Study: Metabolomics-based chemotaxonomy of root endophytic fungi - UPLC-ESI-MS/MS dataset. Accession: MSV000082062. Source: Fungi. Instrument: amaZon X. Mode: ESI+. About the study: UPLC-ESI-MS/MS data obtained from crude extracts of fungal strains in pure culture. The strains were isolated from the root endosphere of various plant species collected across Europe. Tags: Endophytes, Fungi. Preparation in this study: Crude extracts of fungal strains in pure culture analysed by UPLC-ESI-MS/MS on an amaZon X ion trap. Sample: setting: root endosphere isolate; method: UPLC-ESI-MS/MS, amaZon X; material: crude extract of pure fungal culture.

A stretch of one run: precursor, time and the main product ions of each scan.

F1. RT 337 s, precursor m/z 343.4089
n | peak_mz | RelativeIntensity
1 | 177.084 | 6
2 | 242.065 | 15
3 | 297.033 | 3
4 | 298.027 | 4
5 | 310.971 | 4
6 | 324.090 | 5
7 | 325.063 | 100
8 | 326.053 | 28
9 | 327.101 | 6

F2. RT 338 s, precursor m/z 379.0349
n | peak_mz | RelativeIntensity
1 | 146.053 | 32
2 | 218.054 | 13
3 | 234.035 | 7
4 | 242.046 | 26
5 | 243.021 | 3
6 | 258.016 | 23
7 | 259.062 | 5
8 | 276.045 | 15
9 | 329.097 | 5
10 | 343.114 | 6
11 | 359.093 | 96
12 | 360.103 | 32
13 | 361.096 | 100
14 | 362.061 | 20

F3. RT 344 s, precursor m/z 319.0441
n | peak_mz | RelativeIntensity
1 | 202.935 | 5
2 | 217.036 | 8
3 | 230.989 | 23
4 | 232.011 | 5
5 | 255.019 | 7
6 | 257.063 | 8
7 | 258.047 | 9
8 | 259.076 | 5
9 | 265.001 | 9
10 | 267.001 | 13
11 | 283.058 | 76
12 | 284.064 | 12
13 | 301.051 | 100
14 | 302.060 | 16

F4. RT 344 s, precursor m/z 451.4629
n | peak_mz | RelativeIntensity
1 | 218.042 | 4
2 | 258.047 | 100
3 | 259.040 | 25
4 | 260.043 | 4
5 | 275.097 | 13
6 | 293.030 | 10
7 | 371.021 | 6
8 | 383.106 | 10
9 | 401.085 | 31
10 | 402.112 | 7
11 | 419.096 | 29
12 | 420.105 | 5
13 | 433.102 | 49
14 | 434.094 | 13

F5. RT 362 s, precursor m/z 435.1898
n | peak_mz | RelativeIntensity
1 | 200.057 | 14
2 | 218.074 | 18
3 | 242.037 | 100
4 | 243.030 | 15
5 | 257.996 | 23
6 | 259.052 | 21
7 | 277.052 | 12
8 | 355.118 | 12
9 | 385.125 | 26
10 | 403.123 | 50
11 | 404.120 | 9
12 | 416.069 | 9
13 | 417.108 | 91
14 | 418.099 | 28

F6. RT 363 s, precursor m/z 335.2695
n | peak_mz | RelativeIntensity
1 | 130.045 | 3
2 | 244.052 | 4
3 | 258.013 | 15
4 | 259.031 | 4
5 | 272.125 | 3
6 | 275.009 | 4
7 | 316.091 | 4
8 | 317.052 | 100
9 | 318.047 | 17
10 | 319.017 | 3

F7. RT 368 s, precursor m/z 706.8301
n | peak_mz | RelativeIntensity
1 | 380.245 | 4
2 | 398.282 | 37
3 | 399.268 | 15
4 | 560.308 | 100
5 | 561.293 | 37
6 | 562.321 | 8

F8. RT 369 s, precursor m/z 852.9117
n | peak_mz | RelativeIntensity
1 | 380.319 | 3
2 | 398.264 | 16
3 | 399.319 | 6
4 | 560.254 | 4
5 | 706.361 | 100
6 | 707.367 | 48
7 | 708.377 | 17

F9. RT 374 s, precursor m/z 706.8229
n | peak_mz | RelativeIntensity
1 | 380.282 | 7
2 | 398.290 | 37
3 | 399.292 | 10
4 | 560.322 | 100
5 | 561.293 | 48
6 | 562.311 | 6
7 | 704.333 | 8

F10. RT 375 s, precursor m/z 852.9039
n | peak_mz | RelativeIntensity
1 | 380.303 | 5
2 | 398.282 | 23
3 | 399.266 | 7
4 | 706.397 | 100
5 | 707.351 | 51
6 | 708.373 | 11

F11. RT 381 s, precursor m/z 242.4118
n | peak_mz | RelativeIntensity
1 | 126.116 | 9
2 | 170.084 | 9
3 | 171.959 | 16
4 | 185.085 | 18
5 | 197.991 | 24
6 | 199.007 | 12
7 | 199.849 | 8
8 | 205.056 | 11
9 | 214.048 | 82
10 | 223.979 | 19
11 | 224.968 | 12
12 | 225.951 | 100
13 | 226.941 | 14
14 | 227.991 | 15

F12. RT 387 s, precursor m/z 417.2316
n | peak_mz | RelativeIntensity
1 | 183.978 | 22
2 | 199.979 | 10
3 | 233.974 | 8
4 | 242.052 | 10
5 | 258.019 | 100
6 | 259.014 | 23
7 | 373.111 | 5
8 | 381.010 | 10
9 | 397.112 | 8
10 | 398.130 | 8
11 | 399.103 | 57
12 | 400.067 | 22
13 | 401.019 | 5
14 | 415.298 | 5

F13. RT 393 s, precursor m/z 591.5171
n | peak_mz | RelativeIntensity
1 | 284.146 | 4
2 | 385.218 | 5
3 | 416.069 | 5
4 | 434.066 | 3
5 | 472.146 | 34
6 | 473.091 | 11
7 | 490.129 | 100
8 | 491.088 | 31
9 | 492.096 | 4
10 | 555.181 | 6
11 | 573.134 | 24
12 | 574.132 | 7

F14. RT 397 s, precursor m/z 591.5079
n | peak_mz | RelativeIntensity
1 | 284.103 | 9
2 | 385.191 | 10
3 | 416.071 | 7
4 | 446.140 | 7
5 | 472.130 | 36
6 | 473.122 | 9
7 | 474.198 | 5
8 | 490.156 | 100
9 | 491.163 | 29
10 | 492.163 | 12
11 | 555.127 | 5
12 | 573.134 | 46
13 | 574.117 | 20
14 | 575.117 | 8

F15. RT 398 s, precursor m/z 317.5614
n | peak_mz | RelativeIntensity
1 | 202.984 | 14
2 | 204.978 | 7
3 | 230.970 | 48
4 | 249.036 | 20
5 | 255.030 | 8
6 | 258.063 | 6
7 | 266.989 | 69
8 | 268.012 | 8
9 | 273.024 | 10
10 | 281.028 | 22
11 | 283.056 | 9
12 | 299.036 | 100
13 | 299.997 | 15
14 | 301.031 | 17

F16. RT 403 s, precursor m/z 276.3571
n | peak_mz | RelativeIntensity
1 | 192.020 | 6
2 | 201.955 | 10
3 | 216.015 | 8
4 | 219.966 | 14
5 | 230.061 | 38
6 | 231.034 | 6
7 | 234.037 | 36
8 | 237.986 | 15
9 | 258.056 | 100
10 | 259.039 | 20

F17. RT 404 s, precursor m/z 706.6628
n | peak_mz | RelativeIntensity
1 | 380.334 | 9
2 | 398.278 | 39
3 | 399.211 | 9
4 | 560.286 | 100
5 | 561.278 | 31
6 | 562.401 | 6
7 | 587.055 | 6
8 | 604.045 | 9
9 | 645.035 | 52
10 | 646.053 | 31
11 | 647.029 | 13
12 | 649.099 | 5
13 | 687.003 | 5
14 | 689.116 | 14

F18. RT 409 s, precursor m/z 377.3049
n | peak_mz | RelativeIntensity
1 | 144.028 | 31
2 | 186.004 | 24
3 | 191.986 | 5
4 | 258.024 | 100
5 | 259.040 | 19
6 | 317.072 | 63
7 | 318.070 | 10
8 | 359.145 | 3

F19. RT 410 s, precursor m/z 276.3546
n | peak_mz | RelativeIntensity
1 | 135.068 | 9
2 | 149.091 | 6
3 | 159.000 | 7
4 | 192.052 | 9
5 | 201.976 | 11
6 | 215.982 | 11
7 | 219.998 | 17
8 | 230.070 | 46
9 | 231.088 | 16
10 | 234.027 | 30
11 | 237.923 | 17
12 | 257.053 | 18
13 | 257.989 | 100
14 | 258.993 | 23

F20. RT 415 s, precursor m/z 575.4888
n | peak_mz | RelativeIntensity
1 | 280.157 | 5
2 | 351.111 | 8
3 | 400.139 | 4
4 | 418.073 | 5
5 | 456.179 | 34
6 | 457.146 | 11
7 | 471.096 | 4
8 | 474.163 | 100
9 | 475.131 | 30
10 | 476.164 | 6
11 | 516.125 | 15
12 | 557.162 | 50
13 | 558.135 | 33
14 | 559.108 | 7

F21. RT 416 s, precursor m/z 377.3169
n | peak_mz | RelativeIntensity
1 | 125.959 | 3
2 | 144.028 | 28
3 | 145.006 | 3
4 | 186.004 | 23
5 | 192.015 | 4
6 | 242.088 | 3
7 | 242.984 | 3
8 | 258.020 | 100
9 | 259.031 | 16
10 | 317.047 | 57
11 | 318.035 | 7
12 | 358.129 | 7
13 | 359.147 | 18
14 | 360.117 | 4

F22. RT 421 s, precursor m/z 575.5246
n | peak_mz | RelativeIntensity
1 | 351.167 | 10
2 | 418.014 | 7
3 | 456.133 | 30
4 | 457.172 | 14
5 | 471.163 | 12
6 | 472.113 | 8
7 | 474.167 | 100
8 | 475.169 | 42
9 | 476.149 | 7
10 | 516.107 | 18
11 | 539.132 | 6
12 | 557.161 | 80
13 | 558.152 | 40
14 | 559.150 | 26

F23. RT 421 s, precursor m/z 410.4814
n | peak_mz | RelativeIntensity
1 | 134.029 | 11
2 | 162.068 | 33
3 | 163.088 | 5
4 | 189.999 | 68
5 | 190.979 | 9
6 | 283.103 | 100
7 | 284.115 | 22
8 | 289.003 | 27

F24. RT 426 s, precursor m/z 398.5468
n | peak_mz | RelativeIntensity
1 | 126.112 | 26
2 | 131.071 | 41
3 | 157.019 | 83
4 | 159.040 | 26
5 | 185.002 | 27
6 | 196.992 | 33
7 | 211.016 | 32
8 | 225.066 | 33
9 | 253.143 | 51
10 | 327.233 | 96
11 | 328.248 | 44
12 | 339.127 | 23
13 | 382.101 | 26
14 | 383.271 | 100

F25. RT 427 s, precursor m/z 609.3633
n | peak_mz | RelativeIntensity
1 | 258.057 | 13
2 | 276.031 | 11
3 | 298.080 | 7
4 | 316.098 | 16
5 | 334.093 | 57
6 | 335.081 | 11
7 | 358.084 | 6
8 | 376.103 | 17
9 | 377.112 | 4
10 | 573.161 | 4
11 | 574.205 | 5
12 | 591.146 | 100
13 | 592.117 | 39
14 | 593.144 | 12

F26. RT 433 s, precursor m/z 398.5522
n | peak_mz | RelativeIntensity
1 | 141.964 | 25
2 | 147.015 | 26
3 | 157.033 | 22
4 | 169.017 | 20
5 | 253.120 | 25
6 | 258.022 | 29
7 | 327.207 | 50
8 | 368.073 | 23
9 | 379.052 | 43
10 | 380.125 | 27
11 | 381.072 | 100
12 | 382.220 | 44
13 | 383.315 | 39
14 | 389.090 | 25

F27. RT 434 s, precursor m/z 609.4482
n | peak_mz | RelativeIntensity
1 | 242.028 | 8
2 | 258.020 | 16
3 | 259.017 | 4
4 | 316.053 | 5
5 | 334.112 | 16
6 | 340.070 | 5
7 | 358.046 | 17
8 | 359.077 | 7
9 | 376.110 | 64
10 | 377.130 | 15
11 | 590.127 | 9
12 | 591.142 | 100
13 | 592.123 | 39
14 | 593.153 | 13

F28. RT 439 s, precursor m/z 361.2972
n | peak_mz | RelativeIntensity
1 | 143.995 | 51
2 | 185.996 | 44
3 | 186.965 | 4
4 | 242.031 | 100
5 | 243.071 | 15
6 | 258.059 | 4
7 | 284.038 | 3
8 | 301.060 | 53
9 | 302.049 | 24
10 | 303.048 | 4
11 | 341.924 | 5
12 | 343.094 | 9
13 | 352.013 | 3

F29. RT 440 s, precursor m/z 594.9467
n | peak_mz | RelativeIntensity
1 | 226.042 | 12
2 | 242.034 | 74
3 | 243.023 | 15
4 | 258.016 | 16
5 | 260.065 | 50
6 | 316.098 | 25
7 | 334.085 | 100
8 | 335.125 | 27
9 | 376.081 | 69
10 | 377.083 | 16
11 | 575.174 | 83
12 | 576.147 | 44
13 | 577.153 | 34
14 | 578.192 | 11

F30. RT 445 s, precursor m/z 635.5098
n | peak_mz | RelativeIntensity
1 | 201.973 | 10
2 | 219.960 | 7
3 | 242.050 | 6
4 | 258.053 | 100
5 | 259.031 | 19
6 | 275.055 | 11
7 | 315.088 | 49
8 | 316.098 | 9
9 | 333.084 | 13
10 | 334.108 | 7
11 | 360.076 | 14
12 | 578.100 | 13
13 | 616.156 | 6
14 | 619.079 | 5

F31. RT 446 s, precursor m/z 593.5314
n | peak_mz | RelativeIntensity
1 | 242.038 | 14
2 | 258.024 | 13
3 | 276.009 | 7
4 | 334.077 | 14
5 | 340.054 | 9
6 | 341.091 | 11
7 | 358.110 | 29
8 | 359.136 | 21
9 | 376.105 | 100
10 | 377.097 | 18
11 | 574.167 | 24
12 | 575.165 | 95
13 | 576.170 | 33
14 | 577.162 | 20

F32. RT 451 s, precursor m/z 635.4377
n | peak_mz | RelativeIntensity
1 | 201.996 | 11
2 | 220.027 | 12
3 | 242.036 | 42
4 | 258.036 | 100
5 | 259.049 | 20
6 | 275.065 | 21
7 | 315.098 | 34
8 | 317.048 | 13
9 | 333.182 | 15
10 | 578.271 | 11
11 | 616.121 | 34
12 | 617.188 | 36
13 | 618.111 | 31
14 | 619.096 | 16

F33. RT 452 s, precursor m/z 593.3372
n | peak_mz | RelativeIntensity
1 | 242.053 | 18
2 | 258.050 | 23
3 | 259.037 | 10
4 | 317.084 | 9
5 | 334.113 | 11
6 | 340.066 | 15
7 | 358.080 | 25
8 | 359.100 | 12
9 | 376.072 | 100
10 | 377.118 | 19
11 | 574.132 | 12
12 | 575.154 | 95
13 | 576.158 | 42
14 | 577.140 | 18

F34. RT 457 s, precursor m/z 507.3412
n | peak_mz | RelativeIntensity
1 | 199.944 | 11
2 | 230.079 | 8
3 | 231.032 | 10
4 | 232.059 | 10
5 | 258.039 | 40
6 | 276.047 | 13
7 | 457.071 | 8
8 | 459.105 | 11
9 | 475.139 | 100
10 | 476.093 | 23
11 | 488.135 | 15
12 | 489.103 | 55
13 | 490.219 | 21
14 | 491.086 | 17

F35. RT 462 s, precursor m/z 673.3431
n | peak_mz | RelativeIntensity
1 | 234.110 | 14
2 | 258.022 | 79
3 | 275.040 | 100
4 | 276.065 | 19
5 | 293.088 | 76
6 | 294.141 | 17
7 | 363.064 | 15
8 | 381.104 | 68
9 | 382.107 | 22
10 | 399.107 | 20
11 | 641.184 | 25
12 | 643.156 | 33
13 | 654.164 | 18
14 | 655.172 | 20

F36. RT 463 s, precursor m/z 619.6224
n | peak_mz | RelativeIntensity
1 | 226.048 | 10
2 | 242.028 | 68
3 | 243.986 | 9
4 | 258.010 | 100
5 | 259.025 | 16
6 | 275.067 | 10
7 | 299.214 | 17
8 | 301.125 | 13
9 | 315.116 | 37
10 | 333.046 | 12
11 | 600.183 | 26
12 | 601.147 | 29
13 | 602.057 | 18
14 | 603.050 | 18

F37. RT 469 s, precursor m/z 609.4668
n | peak_mz | RelativeIntensity
1 | 258.067 | 5
2 | 340.076 | 3
3 | 358.109 | 16
4 | 359.096 | 3
5 | 376.123 | 49
6 | 377.111 | 13
7 | 590.168 | 6
8 | 591.166 | 100
9 | 592.129 | 40
10 | 593.163 | 15

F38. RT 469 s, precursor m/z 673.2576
n | peak_mz | RelativeIntensity
1 | 242.032 | 42
2 | 258.067 | 100
3 | 275.055 | 34
4 | 381.081 | 56
5 | 382.083 | 27
6 | 398.066 | 31
7 | 420.110 | 44
8 | 438.056 | 61
9 | 641.177 | 35
10 | 653.128 | 100
11 | 654.124 | 48
12 | 655.178 | 58
13 | 656.208 | 34
14 | 657.225 | 26

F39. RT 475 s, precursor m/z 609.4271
n | peak_mz | RelativeIntensity
1 | 258.057 | 7
2 | 259.060 | 4
3 | 334.116 | 6
4 | 340.066 | 5
5 | 358.088 | 14
6 | 359.069 | 5
7 | 376.114 | 39
8 | 377.110 | 9
9 | 589.191 | 3
10 | 590.231 | 9
11 | 591.162 | 100
12 | 592.118 | 39
13 | 593.147 | 12

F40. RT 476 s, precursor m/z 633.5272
n | peak_mz | RelativeIntensity
1 | 258.080 | 24
2 | 259.032 | 5
3 | 275.056 | 15
4 | 313.061 | 3
5 | 341.143 | 3
6 | 382.035 | 5
7 | 615.158 | 100
8 | 616.133 | 35
9 | 617.104 | 8

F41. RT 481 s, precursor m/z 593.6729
n | peak_mz | RelativeIntensity
1 | 242.030 | 7
2 | 340.024 | 6
3 | 358.113 | 22
4 | 359.081 | 4
5 | 376.092 | 71
6 | 377.134 | 13
7 | 574.203 | 5
8 | 575.161 | 100
9 | 576.136 | 42
10 | 577.147 | 36

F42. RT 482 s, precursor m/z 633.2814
n | peak_mz | RelativeIntensity
1 | 242.072 | 16
2 | 258.026 | 44
3 | 275.074 | 35
4 | 276.107 | 8
5 | 356.123 | 16
6 | 357.097 | 19
7 | 358.155 | 15
8 | 372.137 | 9
9 | 400.125 | 10
10 | 600.104 | 9
11 | 614.140 | 17
12 | 615.145 | 100
13 | 616.131 | 37
14 | 617.191 | 10

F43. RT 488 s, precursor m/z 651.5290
n | peak_mz | RelativeIntensity
1 | 257.981 | 11
2 | 299.050 | 6
3 | 340.063 | 4
4 | 358.130 | 7
5 | 400.119 | 8
6 | 401.132 | 4
7 | 418.098 | 100
8 | 419.093 | 25
9 | 420.124 | 4
10 | 591.135 | 15
11 | 592.091 | 4
12 | 633.113 | 8
13 | 634.189 | 4

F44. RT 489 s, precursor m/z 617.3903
n | peak_mz | RelativeIntensity
1 | 226.004 | 5
2 | 242.034 | 21
3 | 243.043 | 4
4 | 258.029 | 7
5 | 259.051 | 24
6 | 275.109 | 4
7 | 382.077 | 8
8 | 400.137 | 5
9 | 498.140 | 3
10 | 499.104 | 3
11 | 599.167 | 100
12 | 600.137 | 26
13 | 601.189 | 7

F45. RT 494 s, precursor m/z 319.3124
n | peak_mz | RelativeIntensity
1 | 205.014 | 6
2 | 217.036 | 9
3 | 230.997 | 32
4 | 231.970 | 6
5 | 249.014 | 13
6 | 255.071 | 6
7 | 256.263 | 6
8 | 257.053 | 7
9 | 265.032 | 8
10 | 267.022 | 21
11 | 283.073 | 86
12 | 284.069 | 17
13 | 301.075 | 100
14 | 302.065 | 15

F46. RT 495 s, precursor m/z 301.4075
n | peak_mz | RelativeIntensity
1 | 187.068 | 5
2 | 215.001 | 3
3 | 217.012 | 14
4 | 255.062 | 8
5 | 257.095 | 4
6 | 265.078 | 15
7 | 266.043 | 4
8 | 283.042 | 100
9 | 284.067 | 19

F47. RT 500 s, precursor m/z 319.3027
n | peak_mz | RelativeIntensity
1 | 187.069 | 4
2 | 203.012 | 3
3 | 204.999 | 4
4 | 216.986 | 6
5 | 230.982 | 23
6 | 231.976 | 3
7 | 249.005 | 9
8 | 257.083 | 14
9 | 265.056 | 5
10 | 266.994 | 16
11 | 283.052 | 64
12 | 284.082 | 15
13 | 301.071 | 100
14 | 302.047 | 21

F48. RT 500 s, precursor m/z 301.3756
n | peak_mz | RelativeIntensity
1 | 215.000 | 4
2 | 217.042 | 9
3 | 242.070 | 4
4 | 255.046 | 4
5 | 257.100 | 4
6 | 265.029 | 13
7 | 283.035 | 100
8 | 284.070 | 14

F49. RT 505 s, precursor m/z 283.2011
n | peak_mz | RelativeIntensity
1 | 156.982 | 8
2 | 162.965 | 5
3 | 176.988 | 8
4 | 191.035 | 10
5 | 212.947 | 21
6 | 214.927 | 14
7 | 227.018 | 23
8 | 227.945 | 9
9 | 239.096 | 11
10 | 241.017 | 33
11 | 255.000 | 39
12 | 256.100 | 6
13 | 265.063 | 100
14 | 266.070 | 24

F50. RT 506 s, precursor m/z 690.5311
n | peak_mz | RelativeIntensity
1 | 241.990 | 10
2 | 258.026 | 25
3 | 373.003 | 20
4 | 374.026 | 9
5 | 416.123 | 7
6 | 432.182 | 6
7 | 629.141 | 14
8 | 654.065 | 22
9 | 655.071 | 13
10 | 656.146 | 8
11 | 671.176 | 16
12 | 672.073 | 100
13 | 673.086 | 51
14 | 674.111 | 17

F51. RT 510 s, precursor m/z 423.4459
n | peak_mz | RelativeIntensity
1 | 242.036 | 51
2 | 258.013 | 19
3 | 362.151 | 21
4 | 362.982 | 35
5 | 364.079 | 22
6 | 369.034 | 22
7 | 381.048 | 23
8 | 387.051 | 23
9 | 404.106 | 55
10 | 405.096 | 100
11 | 406.114 | 23
12 | 407.008 | 29
13 | 413.099 | 50
14 | 414.058 | 55

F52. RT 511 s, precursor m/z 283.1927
n | peak_mz | RelativeIntensity
1 | 156.960 | 10
2 | 189.012 | 16
3 | 203.089 | 13
4 | 213.007 | 32
5 | 225.051 | 16
6 | 227.023 | 21
7 | 227.911 | 13
8 | 234.962 | 17
9 | 239.019 | 12
10 | 240.988 | 29
11 | 241.994 | 16
12 | 254.994 | 52
13 | 265.029 | 100
14 | 266.131 | 18

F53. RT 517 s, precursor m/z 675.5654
n | peak_mz | RelativeIntensity
1 | 201.979 | 9
2 | 219.978 | 3
3 | 242.038 | 4
4 | 258.040 | 100
5 | 259.026 | 14
6 | 400.115 | 25
7 | 401.077 | 7
8 | 440.095 | 4
9 | 442.075 | 17
10 | 484.108 | 4
11 | 647.190 | 4
12 | 657.132 | 49
13 | 658.177 | 16

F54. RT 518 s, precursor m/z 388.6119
n | peak_mz | RelativeIntensity
1 | 144.045 | 11
2 | 184.050 | 7
3 | 187.990 | 5
4 | 324.140 | 5
5 | 326.105 | 5
6 | 342.145 | 100
7 | 343.132 | 26
8 | 344.140 | 17
9 | 354.133 | 6
10 | 360.157 | 21
11 | 369.135 | 6
12 | 370.123 | 18
13 | 371.140 | 8
14 | 372.091 | 16

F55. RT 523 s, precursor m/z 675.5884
n | peak_mz | RelativeIntensity
1 | 201.965 | 7
2 | 242.071 | 18
3 | 243.125 | 6
4 | 258.039 | 100
5 | 259.074 | 16
6 | 400.099 | 23
7 | 401.081 | 7
8 | 416.120 | 5
9 | 440.196 | 6
10 | 442.129 | 8
11 | 656.152 | 17
12 | 657.157 | 86
13 | 658.146 | 24
14 | 659.181 | 11

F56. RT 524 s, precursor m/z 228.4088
n | peak_mz | RelativeIntensity
1 | 113.111 | 14
2 | 152.085 | 54
3 | 157.115 | 100
4 | 180.958 | 28
5 | 199.072 | 58

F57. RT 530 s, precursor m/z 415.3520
n | peak_mz | RelativeIntensity
1 | 117.007 | 4
2 | 119.060 | 100
3 | 120.050 | 6
4 | 126.956 | 9
5 | 133.070 | 16
6 | 246.966 | 9
7 | 258.840 | 4
8 | 276.957 | 15
9 | 279.041 | 9
10 | 295.017 | 30
11 | 295.994 | 6
12 | 396.911 | 4
13 | 397.136 | 9
14 | 398.122 | 7

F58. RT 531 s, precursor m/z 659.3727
n | peak_mz | RelativeIntensity
1 | 214.068 | 4
2 | 226.021 | 10
3 | 227.050 | 4
4 | 242.039 | 100
5 | 243.043 | 13
6 | 258.046 | 11
7 | 400.103 | 27
8 | 401.118 | 7
9 | 426.149 | 5
10 | 640.287 | 6
11 | 641.118 | 92
12 | 642.109 | 25

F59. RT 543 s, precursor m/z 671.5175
n | peak_mz | RelativeIntensity
1 | 201.983 | 4
2 | 242.039 | 6
3 | 258.047 | 100
4 | 259.024 | 14
5 | 414.077 | 10
6 | 652.323 | 6
7 | 653.180 | 14
8 | 654.265 | 4
9 | 655.207 | 16

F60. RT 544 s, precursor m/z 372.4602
n | peak_mz | RelativeIntensity
1 | 144.062 | 4
2 | 181.998 | 5
3 | 184.059 | 6
4 | 203.135 | 8
5 | 242.090 | 5
6 | 268.232 | 100
7 | 269.231 | 20
8 | 301.108 | 5
9 | 313.049 | 20
10 | 337.083 | 10
11 | 344.114 | 16
12 | 345.120 | 4
13 | 354.133 | 30
14 | 355.087 | 31
